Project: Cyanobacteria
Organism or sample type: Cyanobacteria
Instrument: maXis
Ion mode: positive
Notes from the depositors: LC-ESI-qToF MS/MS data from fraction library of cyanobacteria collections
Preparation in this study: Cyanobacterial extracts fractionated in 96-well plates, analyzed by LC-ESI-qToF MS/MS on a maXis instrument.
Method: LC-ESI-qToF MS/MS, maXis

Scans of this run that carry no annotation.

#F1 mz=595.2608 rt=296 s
vs (50-100%): 313.203, 295.193, 282.981, 264.968, 246.955
s (20-50%): 369.229, 300.988, 188.949, 182.996, 131.001

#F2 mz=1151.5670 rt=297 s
vs (50-100%): 601.259, 596.250, 595.245
s (20-50%): 602.271, 597.240
m (5-20%): 925.528, 869.925, 578.232, 577.256, 282.975

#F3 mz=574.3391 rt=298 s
vs (50-100%): 353.265, 331.285
s (20-50%): 332.283, 313.275, 264.981, 249.005, 239.232, 191.000
m (5-20%): 513.211, 180.183

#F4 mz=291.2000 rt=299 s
vs (50-100%): 289.225, 289.181, 275.198, 273.214, 227.168
s (20-50%): 238.170, 181.061, 153.085, 119.083, 110.102

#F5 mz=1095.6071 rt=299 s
vs (50-100%): 539.285
s (20-50%): 540.287, 239.235
m (5-20%): 1091.561, 602.284, 601.264, 541.287, 538.306, 313.270, 282.132

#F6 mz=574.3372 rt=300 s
vs (50-100%): 353.262, 331.283
s (20-50%): 561.279, 314.274, 313.275, 239.247
m (5-20%): 449.271, 395.284, 357.008, 175.064

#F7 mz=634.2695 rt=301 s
vs (50-100%): 595.245
s (20-50%): 596.247
m (5-20%): 601.275, 597.240, 595.737, 369.228, 331.280, 313.270, 282.977, 257.245

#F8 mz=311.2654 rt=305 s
vs (50-100%): 309.199, 309.128, 219.212, 207.099
s (20-50%): 257.152, 238.216, 237.215, 226.109, 185.116, 81.094

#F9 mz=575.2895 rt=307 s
vs (50-100%): 353.264
s (20-50%): 529.265, 331.282
m (5-20%): 561.274, 313.270, 294.185, 293.178, 249.006, 201.007, 146.974

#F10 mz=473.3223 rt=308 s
vs (50-100%): 311.257
s (20-50%): 339.245, 312.261
m (5-20%): 419.274, 329.280, 313.268, 295.269, 237.220, 137.130, 121.099

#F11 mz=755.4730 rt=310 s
vs (50-100%): 510.797, 510.293
s (20-50%): 511.296, 265.135
m (5-20%): 512.290, 511.801, 429.775, 429.266
w (0-5%): 266.134

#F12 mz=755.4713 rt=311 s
vs (50-100%): 510.795, 510.293
s (20-50%): 511.294
m (5-20%): 512.298, 511.797, 429.771, 429.265, 265.137
w (0-5%): 513.302
